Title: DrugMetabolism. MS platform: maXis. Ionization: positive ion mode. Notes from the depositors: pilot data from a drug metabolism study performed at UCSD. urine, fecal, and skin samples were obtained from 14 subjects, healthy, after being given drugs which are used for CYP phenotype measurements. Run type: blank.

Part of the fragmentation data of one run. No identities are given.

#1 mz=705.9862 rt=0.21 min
83.021 [1.82] 292.966 [5.18] 360.366 [2.78] 386.890 [2.88] 464.803 [3.26] 525.506 [2.30] 602.024 [5.76] 603.042 [2.30] 616.809 [2.30] 622.034 [2.98] 644.011 [100.00] 645.020 [16.80] 645.193 [1.73] 646.003 [2.40] 648.277 [3.84] 648.436 [2.40] 685.975 [2.21] 705.991 [12.09]

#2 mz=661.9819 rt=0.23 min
80.949 [6.63] 277.028 [8.49] 290.790 [6.90] 390.809 [8.75] 418.833 [10.08] 487.842 [5.83] 500.653 [13.79] 520.372 [7.16] 526.297 [10.35] 542.113 [9.02] 548.293 [7.69] 567.781 [8.75] 569.775 [6.37] 574.399 [7.96] 574.796 [5.30] 579.250 [7.16] 580.059 [7.96] 581.269 [8.75] 586.738 [13.26] 594.775 [9.55] 606.719 [5.04] 615.881 [12.73] 619.417 [7.43] 621.972 [5.83] 622.039 [29.71] 653.812 [8.49] 659.987 [100.00] 661.979 [11.14]

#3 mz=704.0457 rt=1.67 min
83.024 [3.23] 178.059 [5.24] 299.924 [10.32] 498.906 [2.77] 556.533 [4.01] 568.820 [5.70] 578.307 [4.16] 580.375 [5.86] 581.808 [5.70] 598.712 [4.01] 617.646 [3.23] 642.710 [2.77] 644.013 [100.00] 645.021 [27.59] 646.028 [7.70] 647.455 [3.23] 661.458 [2.62] 665.996 [4.16] 666.955 [6.01]

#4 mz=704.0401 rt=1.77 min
159.006 [6.15] 422.809 [3.45] 552.806 [3.75] 578.712 [2.85] 600.745 [2.85] 602.000 [4.50] 627.786 [3.75] 640.985 [7.20] 643.909 [14.54] 644.008 [100.00] 645.024 [18.44] 646.026 [6.74] 650.381 [3.60] 667.920 [3.45]

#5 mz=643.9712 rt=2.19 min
304.941 [70.74] 323.843 [68.28] 422.907 [53.65] 424.862 [100.00] 448.857 [48.77] 526.792 [70.74] 531.116 [60.98] 602.047 [90.25] 629.289 [100.00]

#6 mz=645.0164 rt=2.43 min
366.899 [100.00] 367.868 [44.74] 412.909 [65.82] 428.941 [47.37] 429.908 [86.87] 529.018 [55.26] 558.937 [50.00] 572.748 [63.16] 582.867 [71.08] 600.924 [55.26] 626.880 [42.11] 640.189 [47.37] 643.490 [94.74]

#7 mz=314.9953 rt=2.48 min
125.059 [2.81] 149.060 [13.44] 151.152 [2.90] 169.127 [2.72] 179.912 [2.90] 181.020 [3.43] 184.175 [3.34] 217.140 [2.46] 232.891 [3.34] 246.969 [2.64] 253.990 [3.25] 254.031 [4.04] 254.947 [4.22] 258.866 [2.72] 270.923 [2.90] 271.034 [18.02] 272.018 [2.55] 275.063 [4.83] 280.158 [2.46] 281.099 [2.64] 282.958 [3.87] 285.282 [2.55] 287.057 [3.34] 287.849 [3.25] 294.966 [3.69] 305.961 [2.64] 307.963 [3.34] 314.996 [100.00]

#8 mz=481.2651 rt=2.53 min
281.969 [6.75] 289.871 [3.68] 312.971 [7.36] 314.994 [5.52] 318.927 [8.80] 415.006 [3.88] 418.897 [6.34] 472.808 [4.29] 479.276 [4.50] 481.266 [100.00]

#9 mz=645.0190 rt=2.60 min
353.861 [79.07] 436.744 [48.86] 444.780 [48.86] 492.864 [69.79] 519.849 [74.46] 526.769 [41.87] 527.271 [100.00] 527.744 [37.23] 528.886 [51.17] 562.847 [51.17] 562.946 [48.86] 563.134 [97.72] 586.960 [93.06] 590.778 [93.06] 641.465 [53.52]

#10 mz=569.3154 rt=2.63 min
227.962 [5.76] 286.898 [4.07] 308.872 [4.78] 334.916 [3.93] 420.853 [3.65] 458.877 [4.78] 460.903 [2.81] 482.009 [2.95] 490.846 [3.51] 506.316 [3.23] 515.362 [5.90] 525.802 [3.09] 525.996 [3.09] 555.048 [2.67] 565.924 [3.65] 566.375 [4.35] 569.320 [100.00]

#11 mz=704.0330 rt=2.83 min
217.085 [7.65] 252.800 [9.69] 284.085 [6.38] 324.927 [7.65] 457.226 [7.40] 462.929 [8.16] 497.824 [7.91] 506.878 [7.14] 509.242 [6.88] 582.736 [4.85] 592.295 [5.61] 602.016 [5.87] 612.985 [12.24] 631.036 [4.08] 635.075 [6.12] 644.009 [100.00] 645.023 [26.27] 646.022 [19.90] 651.868 [6.12] 701.330 [4.85] 701.528 [7.14]

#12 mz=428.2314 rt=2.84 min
80.948 [12.79] 133.088 [9.72] 135.117 [8.95] 136.999 [9.72] 138.902 [9.72] 177.113 [9.46] 188.098 [8.95] 198.922 [8.95] 256.976 [10.23] 283.023 [12.27] 311.141 [8.44] 315.984 [8.44] 339.856 [7.67] 345.923 [8.70] 357.852 [7.42] 360.973 [15.34] 362.946 [8.70] 368.825 [7.93] 378.899 [10.23] 386.766 [10.49] 386.969 [11.00] 390.228 [8.44] 397.953 [9.97] 406.000 [7.42] 420.484 [8.70] 425.714 [11.25] 426.192 [8.44] 428.229 [100.00]

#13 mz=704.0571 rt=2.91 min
135.003 [6.09] 282.906 [8.63] 300.881 [5.84] 392.901 [5.33] 443.065 [10.91] 445.071 [4.82] 461.954 [7.10] 504.676 [5.08] 546.117 [6.35] 554.976 [5.08] 558.683 [6.60] 579.913 [8.88] 610.835 [6.35] 618.845 [5.84] 644.011 [100.00] 645.005 [11.68] 646.003 [4.32] 664.748 [12.70] 681.252 [6.35] 699.085 [5.33] 701.485 [13.20]

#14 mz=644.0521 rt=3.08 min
106.029 [50.00] 260.962 [44.00] 300.939 [79.98] 302.866 [42.00] 309.213 [64.03] 309.946 [56.00] 338.881 [62.02] 342.839 [39.99] 370.926 [88.01] 392.872 [46.01] 399.026 [47.99] 447.432 [52.01] 457.987 [44.00] 465.034 [74.01] 465.909 [50.00] 479.141 [46.01] 484.992 [67.99] 505.900 [52.01] 523.902 [100.00] 532.765 [36.00] 543.901 [46.01] 574.793 [32.01] 575.917 [44.00] 588.285 [33.99] 600.016 [52.01] 602.029 [42.00] 602.715 [38.01]

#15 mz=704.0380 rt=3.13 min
133.087 [6.65] 135.004 [10.53] 320.930 [8.03] 320.956 [9.69] 355.722 [9.69] 411.975 [8.03] 451.889 [8.86] 511.846 [8.03] 522.961 [4.99] 540.813 [9.14] 557.224 [5.26] 600.827 [10.25] 602.025 [13.57] 611.259 [9.42] 620.942 [5.82] 642.955 [4.99] 644.010 [100.00] 644.878 [5.26] 645.009 [29.37] 645.233 [4.43] 646.014 [11.08] 664.353 [5.26]

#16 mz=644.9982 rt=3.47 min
89.063 [100.00] 212.905 [77.50] 249.114 [75.00] 281.951 [92.54] 301.801 [52.50] 348.847 [97.54] 368.942 [72.50] 372.990 [72.50] 382.854 [45.00] 416.856 [62.50] 434.941 [77.50] 438.741 [90.00] 444.973 [70.00] 451.767 [42.50] 518.805 [45.00] 522.734 [55.00] 526.807 [47.50] 553.842 [95.00] 567.487 [97.54] 569.047 [47.50] 573.837 [87.54] 599.894 [57.50] 602.962 [62.50] 621.021 [65.00] 641.910 [47.50]

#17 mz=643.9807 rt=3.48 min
135.004 [100.00] 179.041 [22.86] 221.135 [27.15] 248.875 [47.16] 348.775 [28.57] 379.020 [35.71] 400.389 [35.71] 407.244 [34.28] 452.821 [30.01] 497.715 [25.72] 522.833 [30.01] 538.750 [32.87] 545.760 [35.71] 582.179 [30.01] 604.926 [85.71] 616.797 [24.28]

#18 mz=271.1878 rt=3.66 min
95.084 [4.98] 171.131 [6.43] 195.139 [4.15] 200.978 [4.36] 255.164 [6.85] 256.270 [12.87] 269.022 [6.02] 271.188 [100.00]

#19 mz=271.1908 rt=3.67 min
150.973 [6.52] 195.141 [11.96] 255.152 [15.58] 256.265 [10.87] 257.025 [11.96] 258.000 [5.80] 265.852 [12.32] 271.188 [100.00]

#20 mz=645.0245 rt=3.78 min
118.971 [100.00] 132.987 [50.87] 211.017 [50.87] 223.004 [59.67] 275.151 [49.13] 278.052 [42.12] 282.853 [56.14] 320.111 [38.59] 384.870 [40.35] 408.865 [31.58] 415.848 [49.13] 446.835 [70.17] 447.913 [40.35] 461.977 [56.14] 498.947 [64.90] 508.732 [82.49] 524.250 [38.59] 555.648 [66.68] 556.990 [43.86] 574.802 [47.39] 582.798 [49.13] 583.756 [61.41] 586.943 [36.85] 600.990 [50.87] 620.983 [43.86] 621.961 [35.08] 621.998 [57.88] 626.050 [50.87]

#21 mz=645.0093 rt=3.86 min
82.947 [74.98] 238.964 [37.49] 277.796 [39.57] 291.919 [58.33] 314.132 [85.39] 325.066 [52.08] 341.167 [100.00] 355.210 [66.65] 380.869 [64.57] 396.230 [85.39] 419.242 [62.49] 440.730 [68.74] 451.862 [60.41] 454.728 [68.74] 487.919 [91.59] 506.807 [50.00] 516.720 [52.08] 524.711 [68.74] 531.719 [70.82] 547.004 [54.16] 552.192 [54.16] 555.888 [52.08] 557.395 [66.65] 578.223 [54.16] 586.826 [39.57] 595.460 [58.33] 602.943 [50.00] 614.049 [54.16]

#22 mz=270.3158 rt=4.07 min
123.082 [3.93] 141.999 [4.09] 186.221 [13.26] 187.229 [7.86] 193.155 [5.40] 238.907 [6.71] 252.123 [2.78] 259.086 [4.25] 270.319 [100.00]

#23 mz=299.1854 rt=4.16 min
90.976 [6.65] 99.007 [6.65] 140.995 [7.16] 148.939 [8.44] 193.988 [9.21] 209.148 [9.46] 214.104 [9.46] 233.905 [14.83] 265.889 [6.65] 274.841 [7.42] 299.187 [100.00]

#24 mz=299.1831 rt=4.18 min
156.894 [5.51] 184.944 [8.48] 196.128 [6.19] 197.916 [5.04] 203.065 [4.59] 221.884 [4.59] 229.867 [5.51] 234.895 [5.28] 251.910 [6.65] 253.177 [5.28] 257.880 [8.03] 258.251 [7.34] 279.234 [4.59] 282.288 [8.48] 292.922 [6.65] 299.185 [100.00]

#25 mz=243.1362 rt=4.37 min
192.968 [4.54] 200.878 [6.25] 201.862 [6.06] 220.870 [9.09] 226.252 [6.44] 229.099 [4.35] 243.134 [100.00]

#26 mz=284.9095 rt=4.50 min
88.022 [6.49] 116.972 [10.60] 148.962 [6.67] 215.892 [7.01] 217.815 [6.49] 231.904 [9.91] 233.896 [20.17] 235.892 [9.57] 238.882 [8.54] 241.886 [12.48] 243.138 [14.36] 243.883 [16.41] 244.142 [10.94] 244.997 [6.49] 245.888 [7.69] 247.169 [7.86] 251.909 [6.49] 256.887 [8.37] 259.893 [8.54] 261.897 [100.00] 262.900 [12.30] 263.896 [28.20] 264.896 [8.37] 267.908 [10.08] 268.920 [8.72] 279.905 [41.19] 280.905 [13.67] 280.939 [11.28]

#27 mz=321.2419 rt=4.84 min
118.966 [12.34] 213.882 [13.33] 217.158 [10.33] 217.880 [6.00] 290.073 [13.33] 296.915 [7.33] 318.944 [15.00] 319.219 [5.33] 321.237 [100.00]

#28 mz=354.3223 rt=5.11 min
77.007 [6.37] 85.096 [5.52] 95.088 [4.67] 96.015 [4.53] 96.044 [4.81] 105.076 [6.79] 113.082 [5.66] 114.074 [4.10] 129.075 [8.20] 131.090 [8.63] 139.076 [4.39] 147.086 [8.91] 154.132 [4.24] 161.973 [5.52] 162.022 [4.39] 165.098 [4.10] 177.168 [4.24] 187.156 [4.95] 261.233 [5.23] 303.259 [4.10] 313.295 [46.12] 314.291 [6.37] 331.302 [100.00] 332.310 [17.97] 338.341 [5.37] 349.318 [7.50] 351.832 [4.53] 354.321 [24.05]

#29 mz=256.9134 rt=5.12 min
78.007 [54.70] 115.962 [46.89] 150.968 [73.41] 166.981 [51.56] 214.903 [29.69] 215.894 [100.00] 233.901 [29.69] 234.885 [62.52]

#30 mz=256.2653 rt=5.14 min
115.963 [5.40] 154.017 [5.73] 215.887 [5.24] 217.888 [2.62] 233.898 [13.75] 251.903 [4.58] 256.267 [100.00]

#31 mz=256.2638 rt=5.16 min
76.997 [7.24] 139.982 [9.11] 155.177 [6.54] 159.008 [5.61] 171.983 [9.81] 190.001 [6.08] 211.093 [7.71] 215.889 [15.65] 223.135 [5.84] 224.012 [12.38] 232.142 [6.08] 233.882 [7.48] 233.907 [12.62] 234.904 [7.01] 239.231 [6.54] 242.936 [9.81] 251.913 [24.06] 256.266 [100.00]

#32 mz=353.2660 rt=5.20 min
77.004 [11.32] 113.075 [12.40] 115.965 [16.71] 117.072 [13.75] 121.070 [12.67] 129.066 [8.09] 131.092 [21.84] 147.084 [10.51] 179.175 [10.24] 209.193 [8.62] 249.108 [8.62] 255.206 [9.44] 265.233 [7.82] 295.288 [9.97] 296.285 [7.28] 297.287 [7.55] 302.826 [7.55] 308.901 [8.62] 313.298 [16.98] 320.753 [12.13] 321.253 [11.59] 323.243 [10.24] 331.303 [100.00] 332.309 [28.30] 334.751 [7.28] 335.299 [18.60] 349.302 [7.82] 353.271 [69.29]

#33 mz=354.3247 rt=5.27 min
77.005 [7.85] 83.063 [5.09] 83.087 [10.75] 89.048 [7.85] 93.038 [4.50] 95.017 [8.28] 99.059 [5.81] 113.077 [4.80] 117.077 [4.65] 121.103 [6.40] 125.124 [4.94] 127.084 [6.25] 129.075 [4.65] 131.091 [13.81] 151.153 [4.80] 165.166 [4.80] 212.199 [5.38] 226.950 [5.23] 251.287 [5.81] 263.238 [6.54] 295.280 [10.03] 296.292 [5.23] 313.295 [34.01] 319.309 [8.87] 331.304 [100.00] 332.305 [21.95] 333.305 [9.01] 349.316 [11.48]

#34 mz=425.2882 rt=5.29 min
80.950 [11.23] 157.969 [9.59] 162.906 [6.57] 188.944 [6.57] 215.888 [9.31] 242.845 [5.48] 274.093 [9.59] 286.814 [5.75] 298.043 [7.67] 315.828 [10.41] 325.139 [9.04] 326.812 [11.23] 327.792 [6.57] 368.687 [9.31] 373.833 [8.76] 379.791 [6.57] 402.736 [7.95] 425.290 [100.00]

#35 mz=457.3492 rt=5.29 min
84.046 [13.01] 91.943 [11.43] 121.003 [9.52] 184.074 [12.06] 184.894 [10.47] 265.908 [8.89] 347.960 [5.40] 374.847 [7.30] 457.347 [100.00]

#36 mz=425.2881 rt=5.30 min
81.070 [7.37] 127.937 [7.08] 131.093 [9.44] 232.879 [9.74] 238.906 [7.97] 243.085 [6.20] 284.830 [8.26] 299.150 [6.20] 302.827 [10.91] 320.818 [8.26] 338.797 [9.44] 343.168 [8.26] 355.779 [5.90] 359.003 [7.08] 359.428 [7.37] 361.826 [9.74] 363.813 [6.49] 372.289 [9.44] 382.307 [7.67] 384.732 [5.90] 408.379 [5.61] 423.197 [7.08] 425.284 [100.00]

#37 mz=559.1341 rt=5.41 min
80.953 [4.81] 139.004 [5.97] 149.046 [5.64] 171.138 [5.47] 195.066 [3.81] 203.914 [5.47] 209.034 [5.47] 223.065 [5.64] 225.069 [6.30] 269.000 [5.14] 285.007 [7.79] 301.178 [2.98] 301.208 [6.96] 303.227 [5.47] 329.155 [5.80] 357.062 [3.65] 362.169 [3.32] 373.427 [3.48] 375.101 [4.48] 418.987 [6.14] 435.718 [3.15] 437.716 [3.48] 470.653 [3.98] 474.663 [4.81] 519.244 [3.81] 545.284 [4.15] 555.163 [2.65] 559.130 [100.00]

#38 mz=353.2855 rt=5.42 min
75.027 [7.35] 77.006 [9.19] 111.061 [7.96] 113.080 [13.67] 121.063 [8.16] 129.077 [13.27] 147.086 [35.11] 163.115 [8.37] 171.996 [6.53] 173.013 [10.21] 185.017 [7.35] 189.003 [8.98] 195.216 [8.98] 218.036 [7.35] 261.105 [7.35] 285.009 [7.76] 295.284 [9.19] 303.120 [6.94] 313.201 [7.35] 313.288 [11.02] 329.698 [6.53] 330.881 [7.14] 331.306 [42.46] 332.317 [13.27] 347.874 [9.59] 351.105 [7.35] 351.189 [7.55] 353.283 [100.00]

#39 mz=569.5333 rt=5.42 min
180.917 [1.38] 184.888 [1.11] 190.904 [1.26] 211.041 [1.34] 246.165 [1.30] 282.274 [1.15] 283.277 [1.07] 284.289 [1.07] 289.875 [1.07] 295.281 [1.34] 295.975 [1.30] 310.305 [2.99] 311.318 [1.15] 313.287 [1.26] 315.290 [1.15] 331.324 [1.95] 346.190 [1.53] 359.053 [1.26] 359.204 [1.07] 383.304 [1.07] 492.235 [1.11] 535.025 [1.23] 551.450 [1.11] 551.526 [5.17] 552.533 [5.06] 553.530 [2.03] 566.573 [2.68] 569.533 [100.00]

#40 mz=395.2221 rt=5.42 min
145.017 [12.52] 158.998 [11.16] 160.989 [9.11] 162.985 [10.25] 170.999 [13.44] 173.010 [35.08] 175.997 [9.80] 185.014 [20.28] 187.028 [14.81] 188.007 [10.48] 199.026 [15.26] 259.084 [9.56] 313.166 [77.20] 314.173 [9.56] 315.157 [19.59] 331.179 [83.59] 332.187 [12.76] 333.174 [19.36] 334.174 [11.16] 349.188 [74.71] 350.185 [30.98] 351.190 [12.30] 353.294 [25.98] 354.212 [15.94] 367.201 [100.00] 369.193 [36.67] 372.207 [43.51] 379.318 [16.86]

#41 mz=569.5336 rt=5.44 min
80.951 [5.04] 125.131 [3.68] 209.083 [2.63] 253.842 [2.63] 281.299 [4.52] 283.287 [3.78] 284.282 [2.84] 295.278 [2.63] 297.845 [3.47] 301.215 [4.31] 310.216 [3.47] 310.310 [5.25] 313.286 [2.73] 327.331 [3.47] 328.338 [4.41] 331.305 [4.20] 331.760 [5.15] 381.976 [4.31] 414.236 [3.47] 417.171 [3.05] 449.269 [2.84] 490.143 [2.84] 523.507 [3.89] 552.517 [4.94] 566.545 [2.94] 567.569 [5.57] 567.869 [2.73] 569.532 [100.00]

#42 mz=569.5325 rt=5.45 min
118.977 [7.39] 137.130 [4.51] 155.128 [6.02] 174.014 [3.56] 181.082 [3.42] 184.890 [4.38] 248.877 [4.65] 270.848 [4.10] 271.150 [4.38] 282.280 [9.17] 283.281 [3.56] 284.281 [4.10] 300.312 [5.06] 310.332 [3.83] 311.314 [6.16] 314.764 [4.10] 331.178 [3.83] 357.716 [4.24] 440.229 [4.38] 442.812 [4.51] 469.804 [4.65] 525.179 [4.65] 525.692 [3.69] 527.419 [5.88] 551.532 [7.80] 566.570 [7.93] 567.416 [6.84] 569.533 [100.00]

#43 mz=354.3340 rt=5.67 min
99.062 [11.46] 100.065 [7.50] 101.055 [5.21] 103.057 [6.25] 111.062 [6.25] 113.079 [5.00] 115.075 [7.92] 117.076 [6.67] 121.071 [7.71] 131.090 [14.38] 147.083 [20.20] 148.083 [5.83] 173.136 [5.83] 195.213 [5.42] 248.204 [6.87] 261.233 [4.79] 283.249 [4.79] 295.284 [7.71] 313.297 [15.00] 314.294 [8.54] 321.313 [6.25] 325.200 [9.58] 331.303 [100.00] 332.318 [11.46] 333.839 [8.33] 334.297 [5.00] 349.305 [9.79] 352.341 [5.00]

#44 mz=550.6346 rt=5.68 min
151.042 [5.62] 189.048 [4.92] 222.863 [6.32] 223.093 [7.26] 267.055 [5.15] 331.300 [12.65] 340.772 [7.50] 342.263 [7.26] 355.255 [5.15] 358.750 [5.62] 378.102 [5.39] 407.308 [6.56] 439.777 [7.97] 490.316 [6.09] 548.128 [7.50] 550.627 [100.00]

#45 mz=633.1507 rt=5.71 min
119.000 [14.03] 184.886 [6.12] 218.912 [6.63] 223.061 [15.82] 267.002 [11.22] 276.170 [10.46] 278.823 [7.14] 281.301 [5.87] 282.061 [8.16] 294.883 [5.36] 299.065 [15.56] 333.805 [6.38] 359.029 [6.12] 359.056 [7.91] 372.109 [17.09] 373.111 [17.86] 412.100 [5.61] 416.681 [6.38] 426.755 [6.12] 441.221 [8.93] 463.336 [8.16] 473.203 [6.63] 477.276 [8.93] 513.490 [9.19] 589.890 [6.38] 615.139 [5.87] 631.451 [11.48] 633.154 [100.00]

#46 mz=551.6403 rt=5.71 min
153.131 [15.95] 191.911 [18.40] 253.113 [20.86] 256.907 [11.65] 271.019 [17.18] 275.776 [22.08] 280.270 [16.56] 284.816 [38.65] 298.348 [58.29] 314.027 [12.27] 321.804 [13.50] 352.082 [12.27] 381.294 [17.18] 383.173 [15.95] 384.735 [9.82] 385.988 [17.79] 404.747 [9.82] 432.906 [19.02] 448.712 [17.79] 462.684 [11.04] 467.030 [12.88] 476.373 [13.50] 485.344 [16.56] 486.000 [20.86] 491.985 [15.95] 505.950 [10.43] 551.633 [100.00]

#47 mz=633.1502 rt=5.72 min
82.945 [2.53] 142.037 [1.99] 176.035 [2.47] 208.916 [1.75] 223.058 [3.80] 235.973 [1.75] 285.010 [1.69] 286.016 [2.78] 287.007 [2.23] 299.083 [1.93] 301.060 [2.23] 356.070 [5.01] 357.068 [8.87] 358.083 [1.81] 361.017 [1.87] 363.020 [1.69] 371.020 [2.05] 371.101 [3.74] 372.103 [3.20] 373.096 [9.66] 374.108 [2.05] 385.737 [1.75] 431.076 [1.81] 446.120 [2.84] 447.111 [4.46] 448.115 [2.11] 631.028 [1.69] 633.150 [100.00]

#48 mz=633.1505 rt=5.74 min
115.963 [3.95] 139.033 [3.60] 179.001 [4.53] 182.102 [3.83] 185.999 [3.49] 190.902 [3.72] 225.060 [7.32] 227.008 [5.23] 249.150 [6.16] 278.825 [3.37] 281.053 [4.30] 282.055 [4.06] 284.812 [9.29] 301.059 [4.30] 341.022 [3.37] 356.075 [5.92] 357.069 [5.81] 359.027 [4.18] 360.303 [3.95] 371.095 [4.41] 372.100 [3.72] 373.098 [13.35] 376.097 [4.18] 431.089 [3.49] 482.678 [4.30] 566.837 [3.49] 631.493 [3.95] 633.149 [100.00]

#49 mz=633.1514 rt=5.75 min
82.944 [6.07] 163.987 [9.71] 190.906 [16.26] 211.017 [6.79] 232.991 [8.25] 260.839 [7.28] 277.112 [7.53] 282.828 [7.77] 289.899 [7.04] 299.054 [7.28] 326.998 [11.16] 329.249 [8.50] 331.200 [10.68] 355.078 [9.47] 372.104 [22.81] 373.094 [13.35] 381.191 [7.77] 381.292 [6.31] 381.865 [8.50] 420.925 [8.25] 480.207 [8.50] 504.334 [7.53] 531.948 [6.56] 573.027 [6.79] 590.540 [7.77] 590.690 [8.25] 631.448 [9.71] 633.149 [100.00]

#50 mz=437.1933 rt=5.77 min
82.946 [15.58] 125.135 [9.34] 171.118 [8.31] 179.067 [11.77] 199.052 [15.92] 289.095 [6.92] 298.967 [7.61] 310.850 [6.92] 320.868 [8.65] 373.227 [5.88] 377.749 [7.61] 399.335 [9.34] 416.128 [6.92] 434.353 [6.23] 435.363 [7.96] 435.423 [5.54] 437.193 [100.00]

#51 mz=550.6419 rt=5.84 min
188.994 [38.76] 190.901 [41.25] 191.901 [48.75] 270.976 [42.50] 275.836 [34.99] 281.297 [32.50] 284.907 [34.99] 297.108 [38.76] 312.958 [41.25] 333.277 [46.26] 334.279 [40.01] 376.739 [33.75] 381.252 [65.01] 402.752 [33.75] 415.229 [33.75] 418.749 [41.25] 426.809 [37.51] 439.908 [40.01] 443.704 [33.75] 472.088 [40.01] 484.682 [32.50] 504.418 [41.25] 508.573 [41.25] 538.500 [47.51] 547.429 [34.99] 547.485 [63.76] 548.435 [55.01] 548.622 [100.00]
